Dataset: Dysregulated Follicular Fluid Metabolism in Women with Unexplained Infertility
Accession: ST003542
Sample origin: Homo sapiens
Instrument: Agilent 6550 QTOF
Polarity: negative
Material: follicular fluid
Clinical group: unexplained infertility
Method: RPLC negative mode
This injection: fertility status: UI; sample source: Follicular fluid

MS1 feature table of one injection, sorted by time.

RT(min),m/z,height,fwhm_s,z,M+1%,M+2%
7.28,267.190,2.8e3,56,-,-,-
7.28,338.991,2.6e3,97,-,-,-
7.28,503.001,2.5e3,50,-,-,-
7.28,186.993,2.1e3,152,-,-,-
7.28,162.995,1.8e3,159,-,-,-
7.28,583.247,1.8e3,27,-,-,-
7.28,176.993,1.4e3,79,-,-,-
7.28,591.012,1.3e3,24,-,-,-
7.28,250.991,1.3e3,99,-,-,-
7.28,433.253,1.3e3,23,-,-,-
7.28,613.224,8.8e2,16,-,-,-
7.34,316.982,4.3e3,160,-,-,-
7.34,342.983,4.2e3,146,-,-,-
7.34,390.988,3.6e3,162,-,-,-
7.34,382.992,3.4e3,154,-,-,-
7.34,292.981,3.2e3,236,-,-,-
7.34,318.987,3.0e3,134,-,-,-
7.34,308.989,2.6e3,181,-,-,-
7.34,383.178,2.3e3,59,-,-,-
7.34,284.990,2.2e3,133,-,-,-
7.34,555.005,2.0e3,33,-,-,-
7.34,476.227,1.3e3,21,-,-,-
7.34,188.992,1.1e3,35,-,-,-
7.34,975.417,8.9e2,18,-,-,-
7.42,304.982,4.2e3,224,-,-,-
7.42,336.987,4.0e3,140,-,-,-
7.42,424.238,4.0e3,64,-,-,-
7.42,376.986,3.5e3,112,-,-,-
7.42,290.985,3.3e3,172,-,-,-
7.42,314.984,2.9e3,205,-,-,-
7.42,545.011,2.8e3,58,-,-,-
7.42,310.988,2.6e3,181,-,-,-
7.42,178.987,2.0e3,99,-,-,-
7.42,431.310,1.9e3,29,-,-,-
7.42,258.990,1.9e3,81,-,-,-
7.42,154.989,1.9e3,164,-,-,-
7.42,163.838,1.8e3,190,-,-,-
7.42,256.980,1.6e3,60,-,-,-
7.42,132.883,1.6e3,72,-,-,-
7.42,471.150,1.5e3,85,-,-,-
7.42,200.993,1.4e3,73,-,-,-
7.42,132.987,1.4e3,101,-,-,-
7.42,196.999,1.1e3,70,-,-,-
7.48,447.127,6.0e3,43,1,23,-
7.48,348.987,4.0e3,127,-,-,-
7.48,366.984,3.8e3,107,-,-,-
7.48,407.272,3.7e3,31,1,33,-
7.48,388.989,3.3e3,150,-,-,-
7.48,370.989,3.2e3,150,-,-,-
7.48,352.983,3.1e3,98,-,-,-
7.48,330.986,3.0e3,184,-,-,-
7.48,332.987,2.3e3,128,-,-,-
7.48,228.880,2.2e3,166,-,-,-
7.48,270.981,1.9e3,35,-,-,-
7.48,212.994,1.6e3,102,-,-,-
7.48,230.999,1.5e3,64,-,-,-
7.48,363.999,8.9e2,22,-,-,-
7.48,143.883,8.6e2,36,-,-,-
7.53,386.986,4.3e3,115,-,-,-
7.53,231.873,3.1e3,164,-,-,-
7.53,548.285,3.0e3,29,-,-,-
7.53,298.988,3.0e3,249,-,-,-
7.53,479.328,1.9e3,48,-,-,-
7.53,360.000,1.4e3,35,-,-,-
7.60,506.260,5.9e3,54,-,-,-
7.60,368.987,4.9e3,134,-,-,-
7.60,440.991,4.5e3,154,-,-,-
7.60,374.986,4.5e3,139,-,-,-
7.60,487.000,4.5e3,162,-,-,-
7.60,354.984,4.3e3,82,-,-,-
7.60,396.988,4.1e3,140,-,-,-
7.60,329.205,4.0e3,42,-,-,-
7.60,465.259,3.9e3,34,-,-,-
7.60,392.990,3.7e3,85,-,-,-
7.60,414.991,3.6e3,150,-,-,-
7.60,446.995,3.5e3,96,-,-,-
7.60,515.003,3.4e3,54,-,-,-
7.60,364.988,3.1e3,142,-,-,-
7.60,338.988,2.8e3,70,-,-,-
7.60,302.984,2.8e3,164,-,-,-
7.60,243.189,2.6e3,39,-,-,-
7.60,539.006,2.6e3,54,-,-,-
7.60,252.987,2.3e3,150,-,-,-
7.60,130.989,2.0e3,131,-,-,-
7.60,473.292,1.9e3,13,1,49,-
7.60,198.994,1.6e3,33,-,-,-
7.60,361.999,1.4e3,35,-,-,-
7.60,639.008,1.4e3,22,-,-,-
7.60,475.297,1.3e3,31,-,-,-
7.60,385.268,1.2e3,20,-,-,-
7.60,373.207,1.2e3,20,-,-,-
7.60,539.229,1.1e3,25,-,-,-
7.60,564.216,8.7e2,13,-,-,-
7.65,429.255,5.4e3,54,1,36,-
7.65,417.291,4.9e3,34,1,28,-
7.65,406.988,4.4e3,127,-,-,-
7.65,399.283,4.3e3,29,-,-,-
7.65,394.988,3.8e3,142,-,-,-
7.65,340.985,3.7e3,112,-,-,-
7.65,328.983,3.6e3,148,-,-,-
7.65,362.991,3.6e3,152,-,-,-
7.65,469.000,3.4e3,83,-,-,-
7.65,384.989,3.3e3,161,-,-,-
7.65,317.206,3.2e3,42,1,27,-
7.65,508.253,2.5e3,29,-,-,-
7.65,344.986,2.4e3,120,-,-,-
7.65,214.990,2.0e3,154,-,-,-
7.65,196.981,1.8e3,81,-,-,-
7.65,250.988,1.3e3,53,-,-,-
7.65,393.166,1.2e3,52,-,-,-
7.70,400.991,4.9e3,117,-,-,-
7.70,229.877,4.7e3,164,-,-,-
7.70,452.993,4.2e3,110,-,-,-
7.70,372.989,3.9e3,151,-,-,-
7.70,455.000,3.8e3,104,-,-,-
7.70,294.984,2.0e3,86,-,-,-
7.70,414.267,2.0e3,46,-,-,-
7.70,225.181,1.3e3,33,-,-,-
7.70,446.283,1.1e3,17,-,-,-
7.70,359.214,9.9e2,21,-,-,-
7.76,361.231,4.4e3,34,-,-,-
7.76,432.992,4.3e3,131,-,-,-
7.76,621.337,2.5e3,25,-,-,-
7.76,405.278,1.6e3,27,-,-,-
7.76,233.858,1.2e3,64,-,-,-
7.76,671.018,1.1e3,35,-,-,-
7.83,380.986,5.2e3,99,-,-,-
7.83,472.994,4.8e3,135,-,-,-
7.83,455.151,4.6e3,54,1,28,-
7.83,315.247,4.4e3,38,-,-,-
7.83,360.988,4.0e3,134,-,-,-
7.83,243.191,2.6e3,52,-,-,-
7.83,280.986,2.5e3,93,-,-,-
7.83,477.312,2.3e3,38,-,-,-
7.91,453.141,5.5e3,42,1,27,-
7.91,413.262,5.2e3,35,-,-,-
7.91,457.166,4.5e3,35,-,-,-
7.91,420.991,3.6e3,150,-,-,-
7.91,457.252,2.7e3,46,1,36,-
7.91,326.986,2.6e3,153,-,-,-
7.91,339.244,2.4e3,42,-,-,-
7.91,250.141,2.3e3,45,-,-,-
7.91,459.172,1.7e3,38,-,-,-
7.91,568.274,1.3e3,21,-,-,-
7.91,389.263,1.2e3,30,-,-,-
7.91,442.259,1.1e3,27,-,-,-
7.98,447.302,5.1e3,71,-,-,-
7.98,504.997,4.8e3,126,-,-,-
7.98,516.999,3.4e3,105,-,-,-
7.98,426.988,3.4e3,124,-,-,-
7.98,402.989,3.0e3,179,-,-,-
7.98,463.253,2.9e3,64,-,-,-
7.98,306.989,2.4e3,211,-,-,-
7.98,277.139,2.1e3,49,-,-,-
7.98,244.980,2.1e3,94,-,-,-
7.98,507.206,1.9e3,21,-,-,-
7.98,190.989,1.6e3,153,-,-,-
7.98,459.267,1.3e3,32,-,-,-
8.05,418.988,5.6e3,106,-,-,-
8.05,398.989,4.7e3,117,-,-,-
8.05,437.282,4.6e3,29,-,-,-
8.05,269.206,4.3e3,63,-,-,-
8.05,444.991,3.9e3,111,-,-,-
8.05,363.245,3.9e3,36,-,-,-
8.05,519.003,3.7e3,82,-,-,-
8.05,565.008,3.6e3,52,-,-,-
8.05,218.984,2.4e3,177,-,-,-
8.05,866.507,2.2e3,20,-,-,-
8.05,836.463,2.0e3,16,-,-,-
8.05,262.990,1.9e3,149,-,-,-
8.05,230.877,1.8e3,112,-,-,-
8.05,371.216,1.7e3,29,-,-,-
8.12,392.985,4.6e3,109,-,-,-
8.12,570.250,4.5e3,28,-,-,-
8.12,470.991,4.3e3,119,-,-,-
8.12,436.990,4.2e3,106,-,-,-
8.12,434.991,4.1e3,161,-,-,-
8.12,502.993,3.8e3,109,-,-,-
8.12,408.988,3.7e3,153,-,-,-
8.12,410.989,3.6e3,144,-,-,-
8.12,862.479,3.6e3,28,1,46,-
8.12,864.491,3.1e3,31,-,-,-
8.12,618.178,3.0e3,25,-,-,-
8.12,272.991,2.8e3,207,-,-,-
8.12,620.175,2.6e3,25,-,-,-
8.12,282.976,2.6e3,67,-,-,-
8.12,663.349,2.3e3,20,-,-,-
8.12,511.269,1.7e3,50,-,-,-
8.12,222.992,1.6e3,56,-,-,-
8.12,238.991,1.6e3,79,-,-,-
8.18,249.146,5.3e3,50,-,-,-
8.18,450.990,4.9e3,95,-,-,-
8.18,428.990,4.1e3,126,-,-,-
8.18,514.997,4.1e3,115,-,-,-
8.18,378.988,4.1e3,153,-,-,-
8.18,448.992,4.0e3,143,-,-,-
8.18,454.991,4.0e3,98,-,-,-
8.18,458.991,4.0e3,123,-,-,-
8.18,464.994,3.8e3,138,-,-,-
8.18,404.988,3.8e3,106,-,-,-
8.18,536.290,2.4e3,42,-,-,-
8.18,230.983,2.3e3,191,-,-,-
8.18,232.980,2.2e3,38,-,-,-
8.18,979.582,1.9e3,20,-,-,-
8.18,249.181,1.9e3,28,-,-,-
8.18,260.988,1.8e3,124,-,-,-
8.18,283.131,1.6e3,20,-,-,-
8.18,250.994,1.6e3,42,-,-,-
8.18,323.100,1.5e3,16,-,-,-
8.18,226.989,1.4e3,36,-,-,-
8.24,537.002,4.9e3,99,-,-,-
8.24,275.163,4.7e3,44,-,-,-
8.24,416.989,4.5e3,130,-,-,-
8.24,438.992,4.4e3,124,-,-,-
8.24,474.254,4.4e3,31,-,-,-
8.24,529.000,4.3e3,200,-,-,-
8.24,424.989,4.2e3,116,-,-,-
8.24,482.996,4.2e3,148,-,-,-
8.24,553.000,4.1e3,144,-,-,-
8.24,452.988,4.1e3,54,-,-,-
8.24,478.994,4.0e3,140,-,-,-
8.24,498.996,3.9e3,234,-,-,-
8.24,516.995,3.5e3,168,-,-,-
8.24,732.439,2.6e3,16,-,-,-
8.24,320.987,2.1e3,130,-,-,-
8.24,646.194,1.9e3,16,-,-,-
8.24,146.984,1.7e3,196,-,-,-
8.24,166.989,1.6e3,178,-,-,-
8.24,508.331,1.6e3,47,-,-,-
8.24,355.194,1.5e3,27,-,-,-
8.32,943.564,6.0e3,22,1,52,-
8.32,565.000,5.5e3,88,-,-,-
8.32,967.566,5.4e3,22,1,55,-
8.32,522.996,5.3e3,99,-,-,-
8.32,569.004,5.1e3,112,-,-,-
8.32,490.992,4.9e3,116,-,-,-
8.32,412.990,4.5e3,114,-,-,-
8.32,596.264,4.2e3,22,-,-,-
8.32,551.001,4.1e3,144,-,-,-
8.32,468.990,4.1e3,114,-,-,-
8.32,496.997,4.1e3,117,-,-,-
8.32,567.000,4.1e3,143,-,-,-
8.32,538.996,4.0e3,125,-,-,-
8.32,422.993,3.9e3,197,-,-,-
8.32,460.995,3.9e3,105,-,-,-
8.32,484.994,3.9e3,119,-,-,-
8.32,585.000,3.5e3,121,-,-,-
8.32,536.230,3.1e3,15,-,-,-
8.32,758.454,2.8e3,15,-,-,-
8.32,338.993,2.5e3,68,-,-,-
8.32,890.508,2.5e3,67,-,-,-
8.32,983.575,2.4e3,15,-,-,-
8.32,226.991,1.9e3,56,-,-,-
8.32,262.992,1.7e3,36,-,-,-
8.32,438.255,1.6e3,23,-,-,-
8.32,234.993,1.4e3,26,-,-,-
8.37,430.986,5.1e3,91,-,-,-
8.37,601.006,4.8e3,107,-,-,-
8.37,462.992,4.5e3,106,-,-,-
8.37,466.993,4.4e3,240,-,-,-
8.37,530.996,4.4e3,129,-,-,-
8.37,583.004,4.4e3,118,-,-,-
8.37,597.005,4.3e3,119,-,-,-
8.37,474.993,4.3e3,133,-,-,-
8.37,595.007,4.2e3,94,-,-,-
8.37,488.993,4.2e3,119,-,-,-
8.37,534.997,4.0e3,132,-,-,-
8.37,446.989,3.9e3,70,-,-,-
8.37,540.996,3.9e3,77,-,-,-
8.37,563.003,3.9e3,216,-,-,-
8.37,559.002,3.9e3,135,-,-,-
8.37,607.005,3.9e3,192,-,-,-
8.37,506.995,3.9e3,181,-,-,-
8.37,442.991,3.8e3,141,-,-,-
8.37,557.001,3.7e3,156,-,-,-
8.37,520.996,3.7e3,127,-,-,-
8.37,589.004,3.7e3,132,-,-,-
8.37,492.995,3.6e3,155,-,-,-
8.37,611.008,3.6e3,126,-,-,-
8.37,623.005,3.4e3,177,-,-,-
8.37,593.004,3.4e3,146,-,-,-
8.37,627.009,3.3e3,136,-,-,-
8.37,575.003,3.2e3,214,-,-,-
8.37,888.493,3.0e3,28,-,-,-
8.37,606.290,2.7e3,25,-,-,-
8.37,513.360,2.1e3,20,-,-,-
8.37,790.458,2.0e3,18,-,-,-
8.37,260.991,1.8e3,49,-,-,-
8.43,554.999,6.1e3,81,-,-,-
8.43,587.003,5.2e3,80,-,-,-
8.43,333.111,4.9e3,46,-,-,-
8.43,331.220,4.8e3,32,-,-,-
8.43,533.000,4.7e3,164,-,-,-
8.43,456.990,4.5e3,103,-,-,-
8.43,548.999,4.4e3,202,-,-,-
8.43,599.004,4.3e3,108,-,-,-
8.43,579.005,4.2e3,128,-,-,-
8.43,476.994,4.2e3,102,-,-,-
8.43,547.001,4.2e3,135,-,-,-
8.43,581.004,4.2e3,73,-,-,-
8.43,500.993,4.1e3,102,-,-,-
8.43,102.954,4.1e3,40,-,-,-
8.43,615.007,4.0e3,129,-,-,-
8.43,508.996,4.0e3,120,-,-,-
8.43,603.003,4.0e3,132,-,-,-
8.43,470.995,4.0e3,27,-,-,-
8.43,512.998,4.0e3,142,-,-,-
8.43,616.286,3.9e3,24,-,-,-
8.43,527.000,3.8e3,216,-,-,-
8.43,460.990,3.7e3,85,-,-,-
8.43,636.248,3.7e3,21,-,-,-
8.43,542.998,3.6e3,86,-,-,-
8.43,571.002,3.5e3,206,-,-,-
8.43,577.005,3.4e3,182,-,-,-
8.43,625.008,3.3e3,77,-,-,-
8.43,643.009,3.3e3,119,-,-,-
8.43,354.987,3.1e3,38,-,-,-
8.43,638.249,2.9e3,17,-,-,-
8.43,957.580,2.6e3,13,-,-,-
8.43,914.509,2.6e3,20,-,-,-
8.43,916.524,2.6e3,17,-,-,-
8.43,276.987,2.4e3,169,-,-,-
8.43,241.212,2.3e3,17,-,-,-
8.43,977.549,2.3e3,20,-,-,-
8.43,981.580,2.3e3,13,-,-,-
8.43,246.992,2.0e3,162,-,-,-
8.43,224.991,2.0e3,103,-,-,-
8.43,344.992,1.9e3,27,-,-,-
8.43,953.551,1.9e3,17,-,-,-
8.43,194.984,1.7e3,152,-,-,-
8.43,918.538,1.7e3,21,-,-,-
8.48,784.470,5.9e3,20,1,51,-
8.48,494.998,4.3e3,146,-,-,-
8.48,573.000,4.3e3,122,-,-,-
8.48,605.003,4.2e3,168,-,-,-
8.48,325.211,4.2e3,30,-,-,-
8.48,637.005,4.0e3,144,-,-,-
8.48,561.001,4.0e3,158,-,-,-
8.48,510.998,4.0e3,205,-,-,-
8.48,524.997,3.8e3,148,-,-,-
8.48,545.002,3.6e3,202,-,-,-
8.48,609.007,3.5e3,198,-,-,-
8.48,591.004,3.4e3,202,-,-,-
8.48,663.008,3.4e3,179,-,-,-
8.48,646.277,3.4e3,20,-,-,-
8.48,621.006,3.2e3,148,-,-,-
8.48,641.009,3.1e3,183,-,-,-
8.48,667.009,2.7e3,108,-,-,-
8.48,671.015,2.7e3,73,-,-,-
8.48,656.308,2.6e3,20,-,-,-
8.48,950.631,2.5e3,17,-,-,-
8.48,687.016,2.5e3,70,-,-,-
8.48,232.984,1.9e3,28,-,-,-
8.48,470.285,1.7e3,21,-,-,-
8.54,816.475,6.3e3,24,1,47,-
8.54,632.309,6.1e3,27,1,36,-
8.54,343.222,5.0e3,38,-,-,-
8.54,629.009,3.7e3,125,-,-,-
8.54,651.009,3.7e3,118,-,-,-
8.54,647.010,3.7e3,116,-,-,-
8.54,613.006,3.6e3,188,-,-,-
8.54,631.006,3.3e3,135,-,-,-
8.54,639.007,3.1e3,123,-,-,-
8.54,399.280,2.3e3,27,-,-,-
8.54,814.549,2.2e3,23,-,-,-
8.54,960.586,2.1e3,20,-,-,-
8.54,808.471,2.0e3,20,-,-,-
8.54,493.309,1.5e3,27,-,-,-
8.59,561.322,5.1e3,27,-,-,-
8.59,441.253,5.0e3,63,1,33,-
8.59,619.006,4.2e3,150,-,-,-
8.59,633.009,3.8e3,112,-,-,-
8.59,790.549,3.5e3,23,-,-,-
8.59,617.004,3.5e3,129,-,-,-
8.59,407.274,3.4e3,58,-,-,-
8.59,635.006,3.2e3,125,-,-,-
8.59,649.008,3.1e3,137,-,-,-
8.59,653.009,2.9e3,113,-,-,-
8.59,411.246,2.5e3,37,-,-,-
8.59,840.475,2.3e3,20,-,-,-
8.65,760.470,3.0e3,34,1,47,-
8.65,840.564,2.9e3,24,1,44,-
8.65,679.015,2.9e3,64,-,-,-
8.65,673.013,2.9e3,132,-,-,-
8.65,693.014,2.8e3,131,-,-,-
8.65,685.014,2.6e3,91,-,-,-
8.65,585.323,2.4e3,24,-,-,-
8.65,492.303,2.3e3,35,-,-,-
8.65,313.231,2.2e3,27,-,-,-
8.65,364.990,1.9e3,38,-,-,-
8.65,892.527,1.8e3,56,-,-,-
8.65,926.633,1.5e3,14,-,-,-
8.65,936.584,1.5e3,17,-,-,-
8.71,605.297,4.0e3,27,-,-,-
8.71,661.012,3.5e3,118,-,-,-
8.71,659.010,3.0e3,131,-,-,-
8.71,830.491,2.6e3,35,-,-,-
8.71,336.246,1.9e3,17,-,-,-
8.76,816.565,5.0e3,27,1,48,-
8.76,480.994,4.6e3,145,-,-,-
